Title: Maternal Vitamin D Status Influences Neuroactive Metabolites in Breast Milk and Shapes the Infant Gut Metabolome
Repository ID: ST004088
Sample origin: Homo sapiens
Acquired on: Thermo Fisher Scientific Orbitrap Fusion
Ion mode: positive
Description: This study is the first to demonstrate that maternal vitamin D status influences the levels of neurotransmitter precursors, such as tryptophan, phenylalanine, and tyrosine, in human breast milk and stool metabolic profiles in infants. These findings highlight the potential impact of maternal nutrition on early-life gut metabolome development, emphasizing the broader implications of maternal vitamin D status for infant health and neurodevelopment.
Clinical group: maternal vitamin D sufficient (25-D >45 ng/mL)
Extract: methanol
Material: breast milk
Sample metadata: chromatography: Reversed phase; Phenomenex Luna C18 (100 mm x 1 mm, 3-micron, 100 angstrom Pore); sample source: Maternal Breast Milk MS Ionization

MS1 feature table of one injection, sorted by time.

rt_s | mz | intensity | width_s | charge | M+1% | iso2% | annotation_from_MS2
2090 | 111.522 | 1.2e5 | 23 | - | - | - |
2090 | 125.986 | 1.2e5 | 11 | - | - | - |
2090 | 184.002 | 1.1e5 | 19 | 1 | 6 | 36 |
2090 | 111.020 | 1.4e6 | 9 | - | - | - |
2090 | 307.190 | 1.4e6 | 16 | - | - | - |
2090 | 308.188 | 6.0e5 | 15 | - | - | - |
2090 | 184.986 | 3.7e5 | 16 | 1 | 6 | 42 |
2090 | 207.017 | 3.0e5 | 22 | 1 | 8 | - |
2090 | 165.991 | 2.5e5 | 22 | - | - | - |
2090 | 309.186 | 1.1e5 | 13 | 1 | 32 | - |
2092 | 112.018 | 5.0e5 | 8 | - | - | - |
2092 | 141.983 | 4.6e5 | 22 | - | - | - |
2092 | 307.691 | 4.3e5 | 16 | - | - | - |
2092 | 327.703 | 3.8e5 | 16 | 2 | 40 | - |
2092 | 156.991 | 3.0e5 | 24 | - | - | - |
2092 | 100.510 | 2.4e5 | 24 | - | - | - |
2092 | 308.689 | 2.2e5 | 15 | - | - | - |
2092 | 328.701 | 2.0e5 | 14 | - | - | - |
2092 | 523.872 | 1.9e5 | 14 | 2 | 83 | - |
2092 | 255.148 | 1.4e5 | 21 | - | - | - |
2092 | 209.013 | 1.3e5 | 19 | 1 | 7 | - |
2092 | 526.010 | 1.3e5 | 23 | - | - | - |
2092 | 394.301 | 1.2e5 | 40 | - | - | - |
2092 | 158.986 | 1.2e5 | 70 | 1 | 5 | 16 |
2092 | 139.988 | 1.2e6 | 7 | - | - | - |
2094 | 111.020 | 1.4e6 | 3 | - | - | - |
2094 | 393.297 | 4.9e5 | 54 | - | - | - |
2094 | 426.358 | 2.3e5 | 46 | 1 | 23 | 4 |
2094 | 129.055 | 1.4e5 | 7 | - | - | - |
2095 | 457.388 | 3.1e5 | 26 | 1 | 26 | 7 |
2096 | 115.964 | 2.6e5 | 15 | - | - | - |
2096 | 223.988 | 2.2e5 | 34 | - | - | - |
2096 | 129.055 | 1.6e5 | 2 | - | - | - |
2096 | 195.993 | 1.3e5 | 23 | - | - | - |
2097 | 111.020 | 1.2e6 | 2 | - | - | - |
2097 | 165.983 | 1.3e5 | 13 | - | - | - |
2097 | 144.982 | 3.9e5 | 15 | 1 | 5 | 45 |
2099 | 111.020 | 1.3e6 | 13 | - | - | - |
2100 | 129.055 | 1.9e5 | 4 | - | - | - |
2100 | 388.342 | 1.4e5 | 45 | - | - | - | C22H46NO4+
2101 | 543.983 | 2.4e5 | 28 | 1 | 16 | 41 |
2101 | 147.065 | 1.3e5 | 14 | - | - | - |
2104 | 115.964 | 2.0e5 | 6 | - | - | - |
2105 | 144.982 | 2.9e5 | 4 | - | - | - |
2109 | 113.964 | 7.2e5 | 6 | - | - | - |
2109 | 147.065 | 1.4e5 | 6 | - | - | - |
2109 | 156.991 | 2.8e5 | 9 | - | - | - |
2109 | 115.964 | 2.2e5 | 4 | - | - | - |
2110 | 371.300 | 1.3e5 | 3 | 1 | 23 | - |
2111 | 111.020 | 6.5e5 | 4 | - | - | - |
2111 | 306.190 | 4.2e5 | 23 | 2 | 38 | - |
2113 | 129.055 | 2.3e5 | 27 | - | - | - |
2114 | 500.956 | 2.1e5 | 32 | - | - | - |
2115 | 111.020 | 6.5e5 | 31 | - | - | - |
2115 | 113.964 | 1.4e6 | 2 | - | - | - |
2115 | 371.332 | 1.3e5 | 14 | 1 | 20 | - |
2116 | 541.982 | 1.3e5 | 32 | - | - | - |
2119 | 115.964 | 1.7e5 | 5 | - | - | - |
2119 | 184.986 | 1.4e5 | 20 | - | - | - |
2124 | 128.951 | 5.9e5 | 16 | - | - | - |
2127 | 156.991 | 2.3e5 | 6 | - | - | - |
2127 | 115.964 | 1.8e5 | 5 | - | - | - |
2127 | 371.300 | 1.3e5 | 7 | 1 | 24 | - |
2129 | 156.991 | 2.1e5 | 11 | - | - | - |
2131 | 128.951 | 6.2e5 | 6 | - | - | - |
2133 | 110.020 | 3.8e5 | 39 | - | - | - |
2133 | 141.959 | 3.7e5 | 22 | - | - | - |
2133 | 147.065 | 1.5e5 | 10 | - | - | - |
2133 | 354.136 | 1.1e5 | 77 | - | - | - |
2133 | 111.968 | 1.1e5 | 87 | - | - | - |
2133 | 152.995 | 1.1e5 | 71 | - | - | - |
2133 | 113.964 | 2.1e6 | 6 | 1 | 2 | - |
2134 | 149.956 | 1.3e5 | 53 | - | - | - |
2136 | 128.951 | 7.1e5 | 10 | - | - | - |
2137 | 154.990 | 1.8e6 | 72 | 1 | 5 | - |
2137 | 371.300 | 1.1e5 | 6 | - | - | - |
2137 | 182.985 | 5.9e5 | 42 | - | - | - |
2137 | 137.987 | 3.9e5 | 29 | - | - | - |
2137 | 129.055 | 2.2e5 | 10 | - | - | - |
2140 | 113.964 | 2.1e6 | 4 | - | - | - |
2140 | 139.988 | 3.5e5 | 3 | - | - | - |
2140 | 156.991 | 1.7e5 | 3 | - | - | - |
2141 | 184.986 | 1.1e5 | 4 | - | - | - |
2142 | 113.964 | 2.1e6 | 4 | 1 | 2 | - |
2143 | 184.986 | 1.1e5 | 3 | - | - | - |
2144 | 158.961 | 2.7e6 | 31 | - | - | - |
2144 | 114.972 | 1.2e5 | 30 | - | - | - |
2144 | 147.065 | 1.6e5 | 29 | - | - | - |
2144 | 187.960 | 1.4e5 | 83 | - | - | - |
2145 | 141.959 | 3.9e5 | 12 | - | - | - |
2145 | 227.983 | 1.5e5 | 86 | - | - | - |
2145 | 128.951 | 7.8e5 | 6 | - | - | - |
2146 | 113.964 | 2.1e6 | 5 | - | - | - |
2146 | 111.985 | 1.6e5 | 76 | - | - | - |
2146 | 204.967 | 1.4e5 | 98 | - | - | - |
2146 | 516.237 | 1.2e5 | 84 | - | - | - |
2147 | 139.988 | 4.0e5 | 12 | - | - | - |
2147 | 156.991 | 2.2e5 | 7 | - | - | - |
2147 | 115.964 | 1.9e5 | 12 | - | - | - |
2147 | 141.983 | 1.4e5 | 7 | - | - | - |
